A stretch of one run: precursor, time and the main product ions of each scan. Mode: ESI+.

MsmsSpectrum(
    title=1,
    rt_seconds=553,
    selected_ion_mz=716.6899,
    peaks=[
    (716.692, 1000),
    (714.409, 7),
    (59.063, 231)
]
)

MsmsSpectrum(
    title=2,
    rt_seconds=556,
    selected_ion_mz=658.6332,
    peaks=[
    (640.630, 1000),
    (369.352, 27),
    (360.353, 163)
]
)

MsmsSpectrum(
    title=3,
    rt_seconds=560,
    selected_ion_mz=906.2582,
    peaks=[
    (906.259, 1000),
    (889.223, 12),
    (503.107, 16),
    (429.089, 146),
    (415.036, 10),
    (355.069, 102),
    (341.018, 40),
    (295.104, 11),
    (281.051, 33),
    (221.084, 27)
]
)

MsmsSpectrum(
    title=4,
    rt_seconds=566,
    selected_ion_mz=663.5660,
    peaks=[
    (663.563, 1000),
    (607.393, 670),
    (551.325, 579),
    (495.269, 671),
    (439.204, 207),
    (383.136, 41),
    (369.353, 790),
    (327.078, 28),
    (295.228, 245),
    (277.215, 111)
]
)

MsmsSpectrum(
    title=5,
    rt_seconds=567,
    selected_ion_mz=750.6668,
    peaks=[
    (715.653, 41),
    (577.530, 47),
    (563.496, 42),
    (549.482, 1000),
    (521.444, 34),
    (505.435, 50),
    (479.416, 136),
    (477.396, 219),
    (451.377, 75),
    (88.112, 330)
]
)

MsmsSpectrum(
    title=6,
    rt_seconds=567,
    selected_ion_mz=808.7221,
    peaks=[
    (791.679, 43),
    (750.640, 133),
    (749.509, 116),
    (625.516, 57),
    (577.516, 1000),
    (563.456, 35),
    (549.485, 530),
    (521.455, 149),
    (184.074, 110),
    (88.113, 69)
]
)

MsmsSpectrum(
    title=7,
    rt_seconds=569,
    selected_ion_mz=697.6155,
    peaks=[
    (697.617, 1000),
    (679.825, 21),
    (679.683, 85),
    (638.157, 62),
    (637.311, 41),
    (615.495, 20),
    (582.555, 188),
    (433.382, 26),
    (400.363, 16),
    (59.063, 61)
]
)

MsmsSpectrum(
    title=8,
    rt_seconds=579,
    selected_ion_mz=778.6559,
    peaks=[
    (743.622, 1000),
    (575.503, 345),
    (561.489, 601),
    (535.471, 413),
    (533.456, 381),
    (519.439, 600),
    (507.441, 859),
    (493.423, 401),
    (481.423, 717),
    (479.412, 445)
]
)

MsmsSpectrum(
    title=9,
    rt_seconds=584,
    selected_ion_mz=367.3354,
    peaks=[
    (367.336, 127),
    (322.308, 38),
    (280.104, 25),
    (89.116, 354),
    (88.113, 1000)
]
)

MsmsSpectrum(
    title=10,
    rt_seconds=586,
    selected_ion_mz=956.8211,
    peaks=[
    (956.810, 1000),
    (953.757, 18),
    (939.760, 18),
    (898.739, 18),
    (898.685, 45),
    (874.696, 276),
    (873.743, 11),
    (871.680, 24),
    (794.814, 11),
    (88.112, 35)
]
)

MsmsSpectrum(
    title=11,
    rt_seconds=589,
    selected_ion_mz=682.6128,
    peaks=[
    (682.613, 705),
    (665.649, 36),
    (665.486, 54),
    (665.456, 223),
    (647.596, 34),
    (609.410, 35),
    (608.379, 39),
    (385.349, 146),
    (369.351, 1000),
    (367.336, 204)
]
)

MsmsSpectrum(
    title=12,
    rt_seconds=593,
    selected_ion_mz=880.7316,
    peaks=[
    (880.727, 1000),
    (863.687, 177),
    (845.676, 19),
    (625.519, 23),
    (623.502, 22),
    (575.497, 18),
    (561.483, 23),
    (559.473, 17),
    (535.468, 107),
    (197.080, 133)
]
)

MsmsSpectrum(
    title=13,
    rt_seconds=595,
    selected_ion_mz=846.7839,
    peaks=[
    (829.717, 756),
    (601.509, 702),
    (600.505, 524),
    (575.493, 619),
    (574.489, 510),
    (573.482, 274),
    (551.493, 187),
    (549.477, 1000),
    (548.474, 957),
    (547.468, 482)
]
)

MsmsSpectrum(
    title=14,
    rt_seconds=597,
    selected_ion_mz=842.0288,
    peaks=[
    (825.724, 252),
    (825.680, 378),
    (823.831, 252),
    (783.599, 123),
    (783.571, 368),
    (603.543, 862),
    (575.518, 1000),
    (575.477, 526),
    (523.465, 401),
    (184.077, 179)
]
)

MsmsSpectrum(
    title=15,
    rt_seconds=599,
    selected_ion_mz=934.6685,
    peaks=[
    (934.673, 1000),
    (917.743, 50),
    (916.848, 97),
    (876.708, 592),
    (852.706, 30),
    (849.698, 118),
    (649.522, 34),
    (601.517, 33),
    (589.514, 44),
    (588.505, 57)
]
)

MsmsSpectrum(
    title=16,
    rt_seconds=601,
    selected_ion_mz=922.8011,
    peaks=[
    (905.747, 1000),
    (625.509, 566),
    (623.496, 364),
    (603.523, 471),
    (602.519, 452),
    (601.509, 560),
    (600.504, 407),
    (577.509, 846),
    (576.505, 947),
    (575.499, 515)
]
)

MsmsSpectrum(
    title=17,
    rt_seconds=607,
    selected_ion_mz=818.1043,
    peaks=[
    (800.785, 581),
    (800.659, 465),
    (577.537, 231),
    (551.482, 515),
    (547.495, 256),
    (545.459, 576),
    (523.458, 251),
    (521.438, 469),
    (520.533, 1000),
    (184.075, 749)
]
)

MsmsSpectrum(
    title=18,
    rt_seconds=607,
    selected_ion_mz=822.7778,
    peaks=[
    (577.510, 861),
    (576.506, 642),
    (551.493, 439),
    (550.491, 354),
    (549.478, 1000),
    (548.475, 684),
    (525.477, 709),
    (524.475, 717),
    (523.466, 529),
    (522.460, 304)
]
)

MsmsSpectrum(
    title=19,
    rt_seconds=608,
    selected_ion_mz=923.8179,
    peaks=[
    (906.760, 1000),
    (650.520, 580),
    (649.518, 262),
    (626.520, 716),
    (625.518, 396),
    (624.505, 417),
    (602.520, 920),
    (601.517, 560),
    (576.504, 567),
    (575.501, 367)
]
)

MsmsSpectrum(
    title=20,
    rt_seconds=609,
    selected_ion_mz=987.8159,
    peaks=[
    (987.822, 1000),
    (970.865, 33),
    (929.758, 43),
    (929.720, 34),
    (928.706, 35),
    (927.697, 640),
    (902.766, 30),
    (902.734, 88),
    (690.602, 26),
    (59.062, 23)
]
)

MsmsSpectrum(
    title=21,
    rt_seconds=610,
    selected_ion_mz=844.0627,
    peaks=[
    (827.730, 513),
    (827.689, 410),
    (786.607, 200),
    (577.522, 428),
    (577.498, 257),
    (549.469, 334),
    (547.475, 1000),
    (546.562, 417),
    (311.269, 63)
]
)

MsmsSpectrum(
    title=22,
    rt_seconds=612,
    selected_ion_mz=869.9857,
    peaks=[
    (851.779, 697),
    (601.506, 335),
    (599.496, 640),
    (597.513, 278),
    (597.480, 723),
    (595.494, 222),
    (575.497, 908),
    (573.488, 1000),
    (571.449, 408),
    (551.498, 481)
]
)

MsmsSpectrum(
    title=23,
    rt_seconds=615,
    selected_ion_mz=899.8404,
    peaks=[
    (882.760, 1000),
    (626.522, 398),
    (625.519, 202),
    (604.536, 518),
    (603.534, 323),
    (602.520, 779),
    (601.518, 573),
    (600.505, 807),
    (599.502, 569),
    (576.507, 327)
]
)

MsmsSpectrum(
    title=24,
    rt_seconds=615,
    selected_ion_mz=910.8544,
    peaks=[
    (893.755, 467),
    (892.844, 604),
    (637.516, 165),
    (623.502, 266),
    (613.516, 210),
    (611.500, 256),
    (591.529, 193),
    (589.518, 1000),
    (577.518, 203),
    (563.499, 193)
]
)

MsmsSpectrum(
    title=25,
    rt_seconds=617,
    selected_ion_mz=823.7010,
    peaks=[
    (821.132, 38),
    (806.728, 73),
    (578.521, 758),
    (577.518, 460),
    (552.506, 498),
    (551.501, 293),
    (550.489, 1000),
    (549.486, 755),
    (524.474, 765),
    (523.470, 586)
]
)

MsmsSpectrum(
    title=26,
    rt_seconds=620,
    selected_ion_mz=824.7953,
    peaks=[
    (579.525, 446),
    (578.521, 341),
    (553.509, 297),
    (552.506, 293),
    (551.495, 1000),
    (550.492, 678),
    (549.486, 249),
    (525.478, 431),
    (524.476, 408),
    (523.468, 177)
]
)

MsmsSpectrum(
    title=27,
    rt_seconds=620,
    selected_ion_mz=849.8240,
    peaks=[
    (832.746, 130),
    (604.537, 270),
    (578.519, 563),
    (577.517, 378),
    (576.505, 1000),
    (575.501, 710),
    (552.504, 641),
    (551.501, 474),
    (550.489, 675),
    (549.486, 502)
]
)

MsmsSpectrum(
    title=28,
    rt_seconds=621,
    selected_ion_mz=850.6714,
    peaks=[
    (579.524, 346),
    (578.521, 318),
    (577.508, 1000),
    (576.505, 881),
    (575.502, 321),
    (553.508, 479),
    (552.506, 492),
    (551.495, 602),
    (550.491, 485),
    (549.487, 178)
]
)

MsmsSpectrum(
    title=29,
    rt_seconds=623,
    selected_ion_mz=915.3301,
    peaks=[
    (915.332, 1000),
    (614.893, 25),
    (613.892, 175),
    (612.885, 416),
    (611.879, 594),
    (610.873, 588),
    (609.867, 65),
    (59.063, 16)
]
)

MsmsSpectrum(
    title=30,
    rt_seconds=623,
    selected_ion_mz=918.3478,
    peaks=[
    (918.352, 847),
    (915.418, 25),
    (615.899, 26),
    (614.900, 305),
    (613.892, 1000),
    (612.887, 296)
]
)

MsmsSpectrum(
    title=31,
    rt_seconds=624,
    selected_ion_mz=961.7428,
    peaks=[
    (961.749, 352),
    (879.739, 1000),
    (613.900, 36),
    (103.132, 22),
    (102.128, 87)
]
)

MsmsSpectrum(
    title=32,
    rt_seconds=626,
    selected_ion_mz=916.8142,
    peaks=[
    (916.815, 374),
    (614.894, 57),
    (613.890, 576),
    (612.884, 1000),
    (611.878, 257)
]
)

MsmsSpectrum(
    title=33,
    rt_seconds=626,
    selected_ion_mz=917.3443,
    peaks=[
    (917.343, 1000),
    (614.891, 61),
    (613.890, 507),
    (612.883, 743),
    (611.877, 97)
]
)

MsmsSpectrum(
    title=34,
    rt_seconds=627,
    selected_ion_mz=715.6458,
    peaks=[
    (698.592, 38),
    (370.355, 1000),
    (369.352, 871),
    (161.131, 28),
    (147.117, 24)
]
)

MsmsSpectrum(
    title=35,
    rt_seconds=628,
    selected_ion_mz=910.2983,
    peaks=[
    (910.297, 1000),
    (905.766, 411),
    (892.784, 90),
    (628.535, 132),
    (627.568, 107),
    (627.525, 116),
    (625.528, 93),
    (609.862, 128),
    (608.862, 237),
    (607.864, 103)
]
)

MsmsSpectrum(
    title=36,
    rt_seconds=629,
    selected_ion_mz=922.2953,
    peaks=[
    (922.290, 1000),
    (905.752, 46),
    (625.516, 21),
    (623.494, 28),
    (601.515, 30),
    (579.537, 20),
    (578.525, 40),
    (577.518, 117),
    (575.502, 30),
    (88.113, 144)
]
)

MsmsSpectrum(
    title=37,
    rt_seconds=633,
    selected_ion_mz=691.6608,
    peaks=[
    (674.591, 37),
    (370.354, 1000),
    (369.351, 804),
    (243.209, 22),
    (161.132, 29),
    (147.116, 23)
]
)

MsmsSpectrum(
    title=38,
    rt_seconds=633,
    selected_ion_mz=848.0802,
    peaks=[
    (602.531, 241),
    (578.547, 283),
    (577.530, 303),
    (577.517, 447),
    (575.504, 1000),
    (574.489, 435),
    (551.515, 518),
    (550.489, 362),
    (549.502, 243),
    (549.480, 651)
]
)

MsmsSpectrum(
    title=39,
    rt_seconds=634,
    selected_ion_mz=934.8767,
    peaks=[
    (934.867, 1000),
    (917.790, 5),
    (102.129, 164),
    (102.093, 8),
    (88.114, 8),
    (74.098, 18)
]
)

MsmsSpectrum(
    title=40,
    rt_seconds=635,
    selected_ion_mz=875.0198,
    peaks=[
    (857.757, 118),
    (603.530, 130),
    (602.518, 39),
    (601.518, 999),
    (578.520, 29),
    (577.517, 843),
    (576.505, 55),
    (575.501, 1000),
    (263.236, 22)
]
)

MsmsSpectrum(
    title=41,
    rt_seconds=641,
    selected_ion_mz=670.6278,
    peaks=[
    (670.628, 1000),
    (373.365, 214),
    (373.347, 51),
    (372.362, 708),
    (371.358, 972),
    (370.355, 466),
    (369.355, 64),
    (369.344, 35),
    (161.131, 36),
    (147.118, 31)
]
)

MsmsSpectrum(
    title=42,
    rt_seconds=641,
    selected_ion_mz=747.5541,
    peaks=[
    (747.557, 1000),
    (379.273, 21),
    (379.212, 100),
    (369.350, 186),
    (319.194, 198),
    (287.274, 16),
    (205.191, 14),
    (203.172, 13),
    (175.155, 14),
    (161.128, 30)
]
)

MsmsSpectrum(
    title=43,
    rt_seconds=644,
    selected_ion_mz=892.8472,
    peaks=[
    (619.560, 589),
    (618.550, 179),
    (605.538, 452),
    (604.538, 310),
    (593.543, 1000),
    (592.537, 592),
    (591.530, 302),
    (579.523, 166),
    (578.521, 149),
    (577.516, 492)
]
)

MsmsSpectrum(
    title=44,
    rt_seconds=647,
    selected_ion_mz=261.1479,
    peaks=[
    (201.092, 456),
    (201.063, 684),
    (201.032, 228),
    (160.011, 153),
    (159.998, 305),
    (159.033, 456),
    (141.009, 477),
    (140.007, 476),
    (99.979, 362),
    (98.976, 1000)
]
)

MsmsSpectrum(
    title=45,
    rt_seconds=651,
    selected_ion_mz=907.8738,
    peaks=[
    (634.581, 438),
    (633.577, 205),
    (608.560, 926),
    (607.557, 1000),
    (606.549, 815),
    (605.542, 703),
    (604.536, 258),
    (578.520, 426),
    (577.516, 249),
    (59.063, 234)
]
)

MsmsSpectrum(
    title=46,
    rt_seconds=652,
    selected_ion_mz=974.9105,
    peaks=[
    (974.909, 1000),
    (971.803, 11),
    (957.865, 5),
    (956.928, 15),
    (873.773, 261),
    (872.791, 18),
    (872.765, 31),
    (605.540, 7),
    (369.351, 7),
    (88.112, 81)
]
)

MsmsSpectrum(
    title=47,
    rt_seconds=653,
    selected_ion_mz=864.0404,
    peaks=[
    (846.835, 72),
    (846.797, 140),
    (846.762, 76),
    (604.540, 101),
    (590.557, 1000),
    (589.553, 535),
    (578.522, 232),
    (577.520, 182),
    (564.543, 932),
    (563.537, 468)
]
)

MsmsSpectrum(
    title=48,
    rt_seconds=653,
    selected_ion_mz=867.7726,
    peaks=[
    (865.046, 27),
    (580.536, 1000),
    (579.532, 756),
    (578.688, 20),
    (253.252, 31)
]
)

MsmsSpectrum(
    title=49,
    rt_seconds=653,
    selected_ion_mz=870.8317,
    peaks=[
    (870.827, 1000),
    (583.545, 250),
    (582.543, 363),
    (581.539, 296),
    (580.535, 128),
    (579.530, 27),
    (575.495, 14),
    (573.488, 15)
]
)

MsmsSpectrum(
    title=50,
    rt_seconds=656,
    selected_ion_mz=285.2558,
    peaks=[
    (285.257, 1000),
    (229.196, 126),
    (229.107, 147),
    (226.997, 348),
    (189.169, 95),
    (181.012, 184),
    (161.128, 106),
    (155.030, 112),
    (135.115, 121),
    (133.098, 112)
]
)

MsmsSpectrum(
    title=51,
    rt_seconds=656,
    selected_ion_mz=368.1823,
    peaks=[
    (351.229, 49),
    (323.325, 46),
    (323.306, 79),
    (243.209, 61),
    (133.103, 40),
    (102.132, 62),
    (102.096, 35),
    (90.119, 77),
    (89.115, 576),
    (88.113, 1000)
]
)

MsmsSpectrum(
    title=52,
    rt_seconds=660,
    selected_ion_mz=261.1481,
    peaks=[
    (242.969, 904),
    (201.110, 438),
    (201.072, 219),
    (201.058, 548),
    (201.030, 438),
    (160.015, 98),
    (159.031, 390),
    (139.999, 274),
    (99.979, 657),
    (98.979, 1000)
]
)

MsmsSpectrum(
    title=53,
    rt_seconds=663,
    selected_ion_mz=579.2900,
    peaks=[
    (579.293, 173),
    (301.140, 1000)
]
)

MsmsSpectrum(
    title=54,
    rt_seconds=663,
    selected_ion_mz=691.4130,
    peaks=[
    (691.414, 301),
    (413.263, 1000),
    (370.354, 438),
    (369.349, 414),
    (301.139, 311),
    (161.133, 29)
]
)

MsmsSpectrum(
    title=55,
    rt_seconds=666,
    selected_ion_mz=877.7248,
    peaks=[
    (860.767, 21),
    (604.537, 622),
    (603.531, 279),
    (580.542, 27),
    (579.535, 29),
    (578.522, 1000),
    (577.516, 487),
    (576.501, 27),
    (575.509, 23)
]
)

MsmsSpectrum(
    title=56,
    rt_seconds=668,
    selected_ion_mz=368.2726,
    peaks=[
    (368.269, 530),
    (351.243, 31),
    (323.318, 25),
    (323.301, 32),
    (199.966, 37),
    (102.130, 28),
    (102.093, 42),
    (90.118, 57),
    (89.117, 451),
    (88.113, 1000)
]
)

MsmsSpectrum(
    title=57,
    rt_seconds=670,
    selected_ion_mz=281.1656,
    peaks=[
    (281.165, 186),
    (207.091, 148),
    (206.091, 67),
    (205.085, 37),
    (151.028, 1000),
    (150.026, 818),
    (149.023, 583),
    (123.033, 40),
    (122.032, 40),
    (121.029, 46)
]
)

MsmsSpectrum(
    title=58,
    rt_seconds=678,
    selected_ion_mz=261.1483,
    peaks=[
    (242.976, 271),
    (202.064, 185),
    (201.060, 282),
    (160.035, 141),
    (159.006, 211),
    (142.035, 229),
    (141.007, 184),
    (140.001, 220),
    (99.979, 428),
    (98.975, 1000)
]
)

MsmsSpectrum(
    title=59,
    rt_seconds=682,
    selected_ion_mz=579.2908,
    peaks=[
    (579.293, 188),
    (301.141, 1000)
]
)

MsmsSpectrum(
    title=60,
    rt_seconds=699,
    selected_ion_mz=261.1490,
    peaks=[
    (242.982, 1000),
    (220.087, 220),
    (201.075, 350),
    (200.931, 350),
    (160.037, 187),
    (160.001, 250),
    (159.031, 187),
    (140.000, 409),
    (99.979, 726),
    (98.975, 968)
]
)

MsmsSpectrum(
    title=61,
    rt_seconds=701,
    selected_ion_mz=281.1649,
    peaks=[
    (281.166, 210),
    (207.092, 157),
    (206.090, 86),
    (205.083, 24),
    (151.029, 1000),
    (150.027, 820),
    (149.024, 475),
    (123.035, 28),
    (122.032, 36),
    (121.029, 41)
]
)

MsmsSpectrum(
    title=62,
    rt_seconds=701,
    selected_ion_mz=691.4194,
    peaks=[
    (413.267, 1000),
    (370.352, 54),
    (369.352, 46),
    (301.140, 336)
]
)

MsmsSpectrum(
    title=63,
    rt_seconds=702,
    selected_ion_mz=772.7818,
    peaks=[
    (772.792, 1000),
    (755.767, 471),
    (755.741, 37),
    (671.591, 56),
    (668.799, 32),
    (643.628, 31),
    (475.544, 36),
    (475.517, 168),
    (279.233, 36),
    (184.074, 108)
]
)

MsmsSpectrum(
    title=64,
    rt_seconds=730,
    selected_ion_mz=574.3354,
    peaks=[
    (574.337, 81),
    (296.186, 46),
    (279.159, 1000),
    (205.086, 374),
    (149.023, 490)
]
)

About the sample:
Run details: run type: pooled QC; method: reversed-phase LC-MS QTOF positive mode
Data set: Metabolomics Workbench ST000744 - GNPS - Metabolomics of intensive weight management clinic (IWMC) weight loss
